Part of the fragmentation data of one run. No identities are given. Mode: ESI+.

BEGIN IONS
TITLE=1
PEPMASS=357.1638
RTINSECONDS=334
105.0660 27
126.9701 27
131.0020 65
147.0291 36
156.0364 100
158.9996 40
159.0311 31
185.0135 41
191.0338 40
194.0990 48
195.1064 62
201.0112 42
203.0202 39
205.0286 40
219.0507 44
228.0558 50
230.0494 27
230.9257 27
258.1258 30
275.1271 29
276.1311 99
293.0555 70
313.1415 31
315.1565 33
316.1721 27
319.0558 28
321.9026 27
357.1588 65
END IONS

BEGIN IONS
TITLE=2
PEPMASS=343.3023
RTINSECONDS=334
105.0700 10
112.9951 10
130.9993 9
147.0282 10
149.0089 8
151.9607 11
155.0604 10
160.1122 9
162.9478 11
165.1663 12
183.1738 11
215.1186 9
225.1462 9
227.1365 8
227.8089 10
228.8977 10
234.8987 14
239.8848 8
240.2327 100
241.2407 20
242.2612 8
251.9154 8
259.0059 11
283.9282 7
289.8580 8
305.0078 8
322.9355 9
323.0428 8
END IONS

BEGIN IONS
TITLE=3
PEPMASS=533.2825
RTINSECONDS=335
121.0988 83
147.0306 96
148.0775 78
149.1280 91
161.1348 82
184.0739 63
188.0266 76
194.0953 100
245.1009 82
261.0793 69
265.9903 87
278.1627 76
284.2906 70
293.0554 65
305.1434 80
360.6969 65
366.1986 82
369.8297 98
378.8326 69
384.8452 72
402.8633 72
421.7964 74
431.4900 80
437.2110 82
445.8880 85
449.3324 67
476.9825 67
531.2945 82
END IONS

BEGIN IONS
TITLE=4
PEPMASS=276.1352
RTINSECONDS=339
98.9755 43
110.0819 34
119.0271 40
119.0848 58
125.0577 42
130.9998 100
133.0930 32
135.0866 97
137.0950 38
139.0055 53
149.0139 43
161.0105 34
172.0579 38
173.0148 37
194.1037 52
194.9086 44
195.0587 38
195.1421 35
198.9360 87
199.1579 36
209.9540 37
210.9559 41
215.9368 38
232.1705 38
234.9461 44
235.9585 40
248.1014 34
250.0992 40
END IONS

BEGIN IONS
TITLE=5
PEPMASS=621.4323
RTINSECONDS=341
98.0312 42
124.0891 75
172.9256 46
218.2415 49
235.1029 53
241.1965 45
302.1433 42
307.1351 47
335.2170 44
336.2679 54
352.9445 44
380.6863 54
390.8065 46
419.2371 60
437.1976 100
438.2013 47
471.9187 49
486.8126 54
500.7391 58
501.2737 47
502.2902 47
512.8138 46
515.2370 46
531.2226 45
533.2503 48
535.2759 42
547.5140 47
589.5676 53
END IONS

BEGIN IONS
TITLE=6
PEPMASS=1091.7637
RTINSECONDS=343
275.1106 50
321.2318 71
325.1317 84
357.1149 89
404.1788 76
528.7836 55
577.1802 63
602.5174 74
621.9792 84
671.3321 32
695.3367 50
697.3483 82
764.3899 66
765.1054 39
805.6746 87
834.3011 100
859.1224 76
859.2274 63
872.7334 66
879.5259 16
914.1722 92
915.1353 50
951.1505 87
962.7994 61
1010.1547 47
1074.4611 92
1083.2079 95
1091.7559 79
END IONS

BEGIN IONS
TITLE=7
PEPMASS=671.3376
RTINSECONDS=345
107.0856 34
119.0877 22
131.0849 46
135.1182 30
145.0544 34
159.1165 24
163.1104 29
169.0971 42
174.1369 27
175.1478 27
185.1324 31
189.1608 21
213.1642 23
215.1814 61
229.1901 25
239.1744 22
241.1937 27
257.1930 23
257.2164 25
259.2078 100
277.2119 28
333.2413 24
344.1635 23
348.3902 23
349.2005 26
351.2610 48
437.1985 37
438.2031 36
END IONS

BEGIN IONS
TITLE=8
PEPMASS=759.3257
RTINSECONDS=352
247.0459 22
279.0397 23
291.0408 22
293.0554 19
309.0484 26
311.0614 32
321.0477 58
322.0519 29
339.0598 36
369.1831 23
382.0624 27
383.1019 20
427.1928 24
435.2687 22
437.0903 34
437.1877 38
439.1926 49
441.1014 20
446.1907 21
455.1101 100
457.1138 21
580.0239 21
581.4484 24
686.2659 21
695.3156 28
713.2999 28
715.3070 20
729.2665 19
END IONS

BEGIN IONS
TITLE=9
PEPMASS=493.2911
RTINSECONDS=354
97.0247 37
101.0221 100
104.1074 69
115.0546 37
117.0680 39
119.0856 96
129.0546 63
131.0858 49
145.1017 37
149.1295 47
159.1191 41
164.0958 37
173.0856 37
176.1469 35
184.0768 38
184.1200 48
185.0800 38
203.1380 38
219.1425 68
227.1818 43
259.1952 35
275.0382 40
275.1273 43
289.1472 35
293.0716 70
333.2424 48
431.2161 51
445.3339 38
END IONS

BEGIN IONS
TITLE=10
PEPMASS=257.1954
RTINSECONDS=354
95.0899 42
97.8600 36
107.0861 37
108.0823 35
109.0985 37
121.1033 29
123.0803 55
129.0698 33
133.0883 100
142.0586 35
143.0853 39
145.0993 40
157.0995 58
159.0814 34
159.1143 31
161.1314 29
165.1300 40
171.1199 31
173.1327 36
183.0010 40
185.0800 30
185.1125 37
187.0918 36
191.0243 36
200.1563 32
215.1830 32
219.9269 35
236.9484 40
END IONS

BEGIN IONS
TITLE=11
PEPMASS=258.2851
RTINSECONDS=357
93.0687 34
94.9986 42
98.9758 29
105.0680 35
113.0586 39
114.0108 34
119.0878 29
124.0381 41
129.0705 100
130.9987 30
131.0299 39
133.0906 57
136.0807 30
141.0213 32
143.0827 43
144.0963 44
146.1021 29
151.0347 31
157.1043 45
159.1315 41
171.1141 31
175.9882 51
199.1409 34
201.1174 32
213.1557 38
213.9146 39
214.8705 32
218.9408 39
END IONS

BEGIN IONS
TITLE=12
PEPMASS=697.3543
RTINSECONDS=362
150.1382 27
163.0645 35
192.9764 29
199.1014 27
201.1652 27
287.1296 24
334.1615 30
341.1761 32
354.9138 32
376.2990 34
437.1943 100
438.2017 45
439.2074 24
453.1688 28
454.0780 31
475.2318 32
484.6717 30
488.1086 24
513.3680 33
550.2368 29
559.2183 39
581.3181 24
603.1567 26
616.0659 24
629.3364 28
634.2139 25
695.2833 24
695.5195 25
END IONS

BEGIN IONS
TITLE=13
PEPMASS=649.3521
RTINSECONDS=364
97.0995 14
173.0174 13
193.1566 15
203.1068 15
219.2132 15
235.1979 16
260.0546 15
261.0879 12
304.1015 14
316.9868 14
321.1285 18
325.1140 14
343.0542 13
365.0952 14
381.0946 14
387.2583 17
412.8276 13
437.1934 100
438.1954 24
439.6733 14
471.1111 17
485.2687 12
507.0348 18
529.2921 14
531.3959 14
564.1486 13
586.2001 16
629.2277 13
END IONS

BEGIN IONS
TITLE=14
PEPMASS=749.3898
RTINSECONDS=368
109.1025 29
161.0984 42
199.1577 43
252.9367 40
270.1843 35
277.2008 30
293.0573 50
329.1201 39
338.1978 33
343.1793 37
363.2137 33
369.1525 36
394.6602 39
437.1902 75
438.1919 100
439.2030 64
454.1760 30
481.2430 35
489.3059 31
499.7511 30
540.3103 32
591.8995 30
613.3525 47
639.6041 33
644.0261 33
666.9454 37
691.3116 31
716.3494 33
END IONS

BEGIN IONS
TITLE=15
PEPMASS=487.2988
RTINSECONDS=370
84.9588 38
104.1063 64
106.0762 29
146.9786 30
151.0789 29
151.1156 34
173.0541 31
192.9574 35
201.0072 32
201.0612 30
203.0443 29
219.0204 31
239.1888 36
242.1158 32
261.0487 32
263.1789 33
282.1471 31
285.2489 32
285.2782 31
303.6782 31
310.1811 31
310.6826 29
312.1577 31
326.0980 42
342.0522 36
431.2163 100
432.2163 39
473.4468 35
END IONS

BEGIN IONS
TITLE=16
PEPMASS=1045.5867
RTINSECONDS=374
137.1301 11
351.2573 10
513.2884 6
521.3325 11
528.4092 7
532.7937 8
533.1505 6
533.2678 86
533.5182 9
534.2784 29
534.9396 8
535.2899 100
535.4262 9
536.2932 38
536.3519 8
537.2953 11
538.0191 6
538.3192 9
549.3237 7
591.0826 7
591.1600 7
591.3351 8
599.2593 7
634.2609 11
655.2178 6
714.7429 9
750.3746 8
921.0648 7
END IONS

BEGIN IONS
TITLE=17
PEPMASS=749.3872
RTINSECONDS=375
166.1239 50
235.1218 65
248.1550 52
250.1594 73
257.1838 90
302.1509 75
316.1514 57
335.2002 62
343.1910 58
359.9759 60
383.1649 68
385.2794 52
390.2607 55
403.2077 75
409.1805 60
420.1678 62
433.3449 53
437.1900 92
496.8154 100
535.2988 57
539.0444 62
546.1562 50
554.2655 50
569.2092 57
591.3149 55
619.5504 60
686.3140 52
705.1973 50
END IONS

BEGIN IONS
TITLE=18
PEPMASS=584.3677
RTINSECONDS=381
171.0282 7
194.1008 8
198.0891 7
245.2287 7
295.1443 7
301.1998 8
362.6538 7
367.1931 13
394.2255 9
423.1096 7
425.2689 9
426.2586 8
431.1511 7
443.2668 7
455.1225 7
459.1609 7
473.0958 10
481.2509 8
482.2523 10
483.1897 8
524.5130 7
525.2812 100
525.3503 8
526.2851 51
527.2822 17
545.3696 7
550.3262 7
562.3683 8
END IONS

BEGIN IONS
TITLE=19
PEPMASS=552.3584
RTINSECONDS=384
98.9853 10
114.1064 9
141.0473 8
150.0678 14
155.0480 9
168.0783 100
173.0356 10
176.9956 9
234.1336 8
237.2196 9
242.1201 9
295.0998 8
306.7483 8
358.6699 10
391.8501 8
423.1791 9
425.2657 9
434.0322 10
449.1974 11
453.7054 9
491.2671 9
505.2836 9
506.2056 8
534.3425 21
535.3361 12
549.2621 9
549.3787 8
550.3401 8
END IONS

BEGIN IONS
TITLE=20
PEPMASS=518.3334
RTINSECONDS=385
104.1074 38
123.0979 15
145.1064 13
146.9804 73
153.1284 13
184.0734 85
212.0529 16
239.2503 22
256.1249 14
274.0059 14
289.1504 14
294.1400 15
294.2219 16
313.2728 100
316.1440 13
318.1962 14
337.2654 13
395.0520 15
402.1368 14
415.0993 13
415.2351 13
428.9679 19
435.7549 14
451.3008 13
456.6781 19
459.2490 28
462.9132 13
502.3265 16
END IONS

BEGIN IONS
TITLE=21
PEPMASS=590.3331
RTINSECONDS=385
104.1082 60
131.0710 22
146.9810 61
164.9202 19
184.0771 24
236.9593 32
251.1296 22
283.0136 21
317.1179 25
320.0878 22
326.2022 20
327.9659 21
367.2241 22
407.2640 27
409.2564 21
410.1306 23
410.8363 22
436.7651 24
452.7991 21
463.2687 29
487.2122 30
504.2897 22
507.2543 23
508.2320 20
531.2552 100
533.2448 21
545.3837 22
588.3207 44
END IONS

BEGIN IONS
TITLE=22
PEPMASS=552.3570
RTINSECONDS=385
104.1080 8
110.0067 8
145.0992 10
149.0868 9
150.0690 9
151.0813 8
155.0481 10
168.0775 100
169.0849 8
179.0884 9
237.2167 8
262.0322 8
266.9456 10
269.3084 11
272.8869 11
289.1526 13
295.1581 11
313.2756 15
365.3082 10
365.7419 12
367.1973 9
375.2232 11
407.1574 9
503.2994 8
503.7594 8
518.3006 8
535.3378 9
550.4198 8
END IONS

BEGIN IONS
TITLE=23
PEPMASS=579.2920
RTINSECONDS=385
89.0840 16
104.1096 15
119.0857 15
148.9264 16
176.9922 17
186.0777 17
195.1026 18
213.1702 17
239.2442 15
257.0303 17
267.1050 15
277.2176 15
295.8013 15
311.1072 17
311.2350 26
341.1436 17
347.2546 17
349.0855 20
351.1673 16
353.2639 100
354.2695 36
367.2021 15
395.2815 17
427.6745 27
445.0817 15
562.4007 15
576.3876 17
576.4251 18
END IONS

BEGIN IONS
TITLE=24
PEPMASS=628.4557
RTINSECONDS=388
104.1156 17
119.0836 15
149.1282 17
155.0111 15
175.1156 17
175.1461 27
186.0806 14
255.1705 14
266.0004 15
276.2014 15
330.1035 15
346.2246 20
359.2285 14
363.2534 18
364.2061 15
391.2008 16
407.0975 15
410.1794 19
488.2770 14
494.1349 16
531.0889 15
531.2494 16
546.7330 16
582.2766 16
601.2877 15
610.4275 100
611.4339 99
612.4357 21
END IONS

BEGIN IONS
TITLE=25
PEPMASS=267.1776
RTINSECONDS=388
98.9852 100
100.9696 18
104.1054 25
105.0784 16
113.0545 14
123.0406 14
125.0178 17
133.0426 13
138.1013 16
138.9681 13
143.0044 14
157.9839 13
170.0356 14
175.0419 14
175.0603 14
180.0594 14
184.0751 29
191.0161 13
199.0822 15
208.0094 15
215.0809 14
217.0528 15
220.1455 13
221.8586 15
223.2125 13
228.9221 16
229.0486 15
243.9212 14
END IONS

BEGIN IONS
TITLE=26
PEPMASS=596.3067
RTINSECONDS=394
104.1068 69
120.9807 20
140.1178 22
171.1143 20
176.9906 20
184.0755 24
207.9963 100
223.0758 23
242.2848 21
242.9839 20
279.1199 20
282.9763 22
289.1270 21
291.0355 20
301.1588 20
331.1551 22
332.1915 31
379.2284 23
389.3090 32
390.3197 21
485.2560 25
505.2149 27
509.2606 74
510.2631 61
560.5526 21
579.2437 21
593.3105 22
593.3832 20
END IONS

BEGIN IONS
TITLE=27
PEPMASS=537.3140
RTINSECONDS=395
104.1085 99
111.0363 58
131.0028 56
162.9505 54
165.1684 49
179.0726 57
184.0719 100
198.1481 47
208.9805 57
235.1308 59
253.1492 53
264.0595 74
310.0972 52
317.1642 63
340.1667 59
351.2161 62
357.0025 61
359.1530 54
378.2406 50
387.1684 47
391.1929 61
401.6543 47
462.3432 49
475.2777 51
496.3450 59
502.3224 51
511.2970 51
524.7415 53
END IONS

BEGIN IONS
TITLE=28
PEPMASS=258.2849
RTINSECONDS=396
73.0458 27
107.0869 23
109.0964 19
111.1201 17
118.9196 50
136.9295 17
146.9535 25
150.0653 23
154.0929 21
154.9424 20
154.9663 17
158.0999 18
170.1003 20
171.1068 54
172.1153 48
173.1273 27
174.9443 20
175.0654 18
177.0460 23
184.1159 23
185.0501 24
185.1368 17
191.0737 24
198.9416 17
210.9703 22
231.1163 21
234.9307 19
256.2066 100
END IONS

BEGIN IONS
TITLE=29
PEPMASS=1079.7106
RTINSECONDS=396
104.1060 74
211.9457 20
307.0204 23
316.3138 23
339.2786 20
341.2979 20
357.0398 22
376.2532 23
454.3035 32
478.3094 29
496.3400 24
497.3283 32
498.3375 23
502.3292 21
518.3139 100
518.3776 27
520.3325 35
577.3859 25
584.3442 38
585.2317 28
585.3857 21
586.4360 26
592.2388 23
646.3115 22
789.3303 19
919.0109 19
926.8350 22
1007.7209 20
END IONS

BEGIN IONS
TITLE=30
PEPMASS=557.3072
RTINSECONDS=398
98.9834 59
104.1048 33
115.8415 35
124.1158 33
127.1430 38
133.0058 39
135.0797 35
137.1346 35
142.1234 41
146.1199 32
153.0940 35
168.0766 32
169.0584 37
173.1326 32
183.1490 35
184.0743 52
198.0892 33
239.2367 99
240.2332 36
242.2848 33
313.2708 100
314.2775 66
371.2360 66
385.7596 33
386.2974 38
496.3450 45
507.2144 38
525.2261 41
END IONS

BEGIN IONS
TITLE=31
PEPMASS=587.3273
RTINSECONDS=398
102.0604 61
138.0568 60
146.9801 46
151.9976 40
173.0174 38
184.0768 86
185.1368 38
233.1086 52
253.0667 38
269.1419 52
287.2684 41
289.1504 39
313.2664 45
319.1094 40
336.2537 51
339.1541 51
376.2534 43
389.3290 41
425.2824 58
454.7959 43
459.2479 100
478.2670 42
498.2133 43
518.3176 88
525.2892 83
526.2755 82
554.2461 54
584.2885 45
END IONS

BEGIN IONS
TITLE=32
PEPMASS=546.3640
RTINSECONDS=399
102.0934 10
102.1146 9
104.1061 23
104.1235 9
151.1130 9
155.0082 9
164.1517 10
173.0201 17
184.0734 100
185.0754 12
202.9960 11
281.1749 11
289.2505 15
300.6715 9
313.2816 10
363.2894 58
376.2930 12
377.2151 10
412.8109 9
454.2482 10
461.7960 9
475.2064 9
482.3703 13
483.3369 9
486.9140 10
494.4573 9
544.3685 13
546.3630 16
END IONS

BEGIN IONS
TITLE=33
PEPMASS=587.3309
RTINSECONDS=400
104.1073 76
123.0405 36
173.0121 28
177.1095 27
219.7880 35
240.0020 33
242.2835 31
262.0869 58
263.1286 41
282.9879 31
313.1888 31
314.2675 34
320.1482 28
360.0546 30
414.3169 29
430.6966 36
431.2172 30
437.2124 29
459.2493 57
460.2607 49
481.2083 56
490.7908 29
501.3454 27
512.2285 28
518.3279 78
519.3210 100
527.2845 28
570.3009 51
END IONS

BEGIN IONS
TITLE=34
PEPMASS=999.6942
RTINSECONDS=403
104.1070 34
363.2452 16
403.2069 17
432.3047 18
440.3064 26
441.3148 18
451.2202 16
459.2418 19
480.3353 24
482.3526 26
504.3395 100
505.3452 82
506.3534 15
518.3195 76
519.3241 66
520.3237 37
525.1785 15
527.3473 20
566.1968 21
582.3172 20
594.3435 15
599.4335 15
601.5698 17
637.3812 20
687.2411 16
866.2831 20
919.5656 15
993.7053 15
END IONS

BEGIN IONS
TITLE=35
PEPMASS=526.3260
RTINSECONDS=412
129.0710 12
145.0605 14
155.0106 13
165.1270 13
199.1350 12
222.9980 14
241.0788 15
243.0017 15
244.7827 14
247.2176 14
250.2687 15
280.2974 16
285.2796 13
297.0754 11
299.1096 13
334.8784 16
340.8231 11
341.3014 100
342.3039 46
346.9572 12
355.6977 16
363.2219 12
393.2651 15
435.2181 12
441.2972 12
448.1385 12
474.9279 13
526.3257 12
END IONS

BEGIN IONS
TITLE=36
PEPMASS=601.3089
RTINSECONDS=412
95.0858 60
131.0639 45
149.1010 53
174.0133 49
179.9974 45
208.0007 51
263.0023 51
285.2843 48
301.1474 54
303.1505 47
305.1812 46
318.9700 49
324.1880 47
333.2127 45
341.3078 69
376.0711 47
389.2142 49
391.3272 45
423.2030 46
445.2603 46
477.2208 100
499.7370 45
502.8188 57
505.7661 51
511.2640 45
514.3333 47
564.2938 52
597.3829 48
END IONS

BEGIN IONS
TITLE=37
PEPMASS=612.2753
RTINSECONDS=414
103.0964 17
120.9652 18
146.9799 19
254.1220 15
264.1206 19
271.3174 26
317.6602 20
319.2158 17
345.1843 20
361.9529 18
387.6772 17
410.1868 17
427.7360 19
431.3057 31
457.7630 26
477.6652 15
507.1375 15
507.2195 100
507.7266 17
508.2253 29
509.2568 18
510.1449 19
523.1873 15
525.2263 48
526.2242 21
527.2350 15
543.2335 17
544.3334 18
END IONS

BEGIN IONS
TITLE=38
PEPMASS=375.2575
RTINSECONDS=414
95.0806 45
98.9854 39
105.0721 44
123.1156 32
136.9272 42
145.1112 42
166.0750 52
169.0429 35
172.1206 61
179.1408 75
192.9577 38
201.0752 42
249.1020 38
260.8833 39
262.1772 38
263.1281 36
267.2059 37
272.2954 34
283.2581 44
284.2941 34
290.1530 38
303.2136 36
308.6862 36
308.8680 47
309.8972 35
373.1750 39
373.2250 54
375.2584 100
END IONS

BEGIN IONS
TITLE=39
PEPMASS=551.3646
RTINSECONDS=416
102.0966 54
104.1073 84
117.0895 57
119.9539 52
120.9653 60
123.0405 51
162.7955 57
165.8725 62
176.9905 58
177.0911 56
184.0740 100
191.1756 54
206.1931 54
207.9951 86
268.1893 55
270.3089 64
270.3318 95
341.3073 60
342.3090 50
346.9618 52
365.3001 98
366.3053 54
403.2552 65
437.7349 60
461.2699 67
484.2827 51
515.3235 52
548.4465 59
END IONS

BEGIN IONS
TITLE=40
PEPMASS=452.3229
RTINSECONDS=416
76.0946 21
124.0427 19
155.0099 22
159.9990 20
173.0279 23
181.0925 20
185.0773 21
210.9733 22
246.1554 21
280.3014 100
291.2763 26
292.2350 23
298.3087 30
303.2310 18
324.1207 21
332.1314 21
344.0060 19
347.2065 19
351.1301 19
359.8736 19
369.2101 20
379.2397 20
395.2460 18
405.2361 38
415.2720 22
449.2864 22
450.2361 18
450.2834 33
END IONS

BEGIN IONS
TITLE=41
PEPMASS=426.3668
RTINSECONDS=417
95.0958 23
95.1268 24
97.0995 22
111.1168 19
125.1312 20
144.1085 22
165.0967 20
177.1362 27
208.0005 23
213.0657 21
213.1819 19
224.1113 20
224.8598 23
247.2449 19
265.2556 23
266.1951 22
275.1537 28
276.8732 23
297.1791 20
309.2754 100
329.1891 25
350.9997 22
357.1566 21
365.1410 24
373.2175 19
389.2624 20
390.2783 23
391.1731 22
END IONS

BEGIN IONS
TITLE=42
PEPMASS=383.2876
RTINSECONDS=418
99.0587 35
107.0868 43
109.0977 35
111.0456 34
113.0185 40
117.1024 37
121.1077 40
122.0711 34
122.9832 37
125.0581 41
125.1045 59
137.0625 46
151.0765 38
154.9391 77
175.1458 69
179.1424 100
184.1141 36
206.1989 34
211.1410 36
249.1801 37
270.3168 49
277.1879 35
321.3640 39
323.2148 43
324.3296 53
351.2160 39
365.1942 52
365.2703 34
END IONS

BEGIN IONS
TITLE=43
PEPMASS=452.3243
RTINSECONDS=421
109.1046 18
121.1055 22
125.0554 17
133.0653 16
155.0083 17
156.0383 15
162.8105 16
182.0649 16
203.0214 18
208.0145 16
222.1340 15
257.1704 19
280.3024 100
281.1013 15
281.2993 44
298.3067 40
299.3108 18
300.3159 18
310.9173 17
315.1752 16
332.1874 17
341.1800 18
362.1989 16
374.2172 17
378.2773 31
391.3230 16
425.1792 18
449.2393 16
END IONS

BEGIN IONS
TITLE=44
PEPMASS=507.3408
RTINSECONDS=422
104.1098 84
105.1067 39
109.1004 40
123.0497 46
141.0449 38
168.0763 100
184.0748 89
185.0743 41
194.9974 39
199.0285 50
223.0931 38
229.0511 38
239.1392 39
291.2284 65
295.2056 48
298.8759 53
341.3859 39
358.9751 43
391.2512 39
401.6974 49
445.2768 54
446.2779 39
461.2612 64
462.2598 44
487.0585 50
504.3981 57
505.3239 60
505.3951 54
END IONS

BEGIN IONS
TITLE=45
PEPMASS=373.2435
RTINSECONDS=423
92.9343 28
98.0963 24
107.0897 30
127.0352 28
133.1022 21
143.9984 35
147.1193 25
155.1075 27
167.1436 24
184.0335 33
194.0094 19
194.1009 28
195.9687 24
213.0946 23
216.9030 22
218.9362 22
243.0611 25
243.2194 28
259.2879 37
260.1154 22
269.1973 24
270.0961 22
298.8762 25
327.9478 33
339.1173 21
352.8700 21
365.1521 21
371.2721 100
END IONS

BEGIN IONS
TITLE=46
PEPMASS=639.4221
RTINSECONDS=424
104.1115 27
129.0895 40
179.1099 29
180.0674 28
215.1423 27
243.1422 31
251.2339 34
256.2048 28
271.9838 28
286.3196 29
291.1611 28
291.2256 31
301.1404 52
322.1425 32
329.2074 34
335.1309 48
337.1342 27
349.1751 31
361.1920 35
363.2197 45
382.1564 29
426.9015 31
446.2797 35
483.3069 27
580.3268 27
603.7109 27
610.4304 100
611.4254 32
END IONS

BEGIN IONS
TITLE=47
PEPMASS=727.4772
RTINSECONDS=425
97.0250 64
101.0996 70
104.1075 100
133.1024 72
207.1003 62
208.0035 62
290.2720 85
301.1455 62
318.2250 69
341.3055 56
349.1826 77
351.2311 57
357.2396 80
361.1739 61
387.2508 70
388.2266 57
392.3210 77
403.2716 74
415.2842 57
419.3155 61
425.2910 62
510.5594 69
520.4966 59
541.6537 62
587.3336 67
679.1788 62
693.4863 57
713.4131 62
END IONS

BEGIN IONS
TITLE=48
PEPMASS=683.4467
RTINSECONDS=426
131.0665 43
184.0713 44
223.1290 48
263.1190 47
270.3195 56
293.1714 56
301.1383 100
331.1889 41
340.1995 43
343.1500 57
345.1956 45
346.2688 44
353.2104 43
363.2037 41
379.2706 43
400.2552 47
404.2739 53
406.2984 41
407.2158 46
417.2065 44
418.1176 44
422.8191 44
426.2309 48
501.2431 41
530.2035 54
540.2181 56
546.3788 47
592.8348 43
END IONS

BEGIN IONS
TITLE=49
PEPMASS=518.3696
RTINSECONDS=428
104.1076 63
105.1110 28
111.0048 16
123.0428 15
132.1053 13
143.0281 17
155.0135 13
168.0843 15
189.0680 15
193.0819 13
215.0575 18
228.9792 13
267.0856 14
275.1340 14
317.1783 13
345.2808 13
355.9277 16
358.0034 14
396.2874 13
415.0752 18
417.2637 13
459.2851 100
459.3575 15
460.2865 54
461.2791 14
476.3616 14
477.2283 13
515.3057 13
END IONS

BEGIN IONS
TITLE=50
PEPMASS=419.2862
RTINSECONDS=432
119.0857 40
140.9293 35
142.0621 37
171.0614 34
174.1450 41
179.9898 37
181.1264 37
184.0795 34
185.0962 34
197.9604 38
200.1028 34
202.0869 34
208.1354 43
210.9617 34
212.8565 44
221.1150 34
243.1419 45
264.1273 48
288.3151 44
293.1312 100
294.1386 46
295.1684 38
295.7740 46
325.1929 45
361.1396 37
361.2363 45
367.0678 45
417.3139 34
END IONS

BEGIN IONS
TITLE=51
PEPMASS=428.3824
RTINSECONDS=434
111.1194 23
112.9932 21
123.0782 21
123.1135 19
139.1042 22
161.0987 26
168.0767 23
179.1445 21
184.0743 21
190.9749 23
197.9886 23
223.9745 33
236.0688 21
259.1153 24
285.2852 35
297.0729 24
303.1481 22
307.1638 22
309.2812 21
311.2949 100
312.2996 52
315.1825 24
324.3396 34
336.3526 21
337.3608 30
369.2985 27
408.0861 21
425.2664 22
END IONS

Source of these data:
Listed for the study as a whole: Acropora, Porites
Instrument: maXis
Setting: Vostok island
Method: maXis qTOF positive mode
Extract: 70% methanol
Transect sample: E
Material: coral or algae tissue disc
Study: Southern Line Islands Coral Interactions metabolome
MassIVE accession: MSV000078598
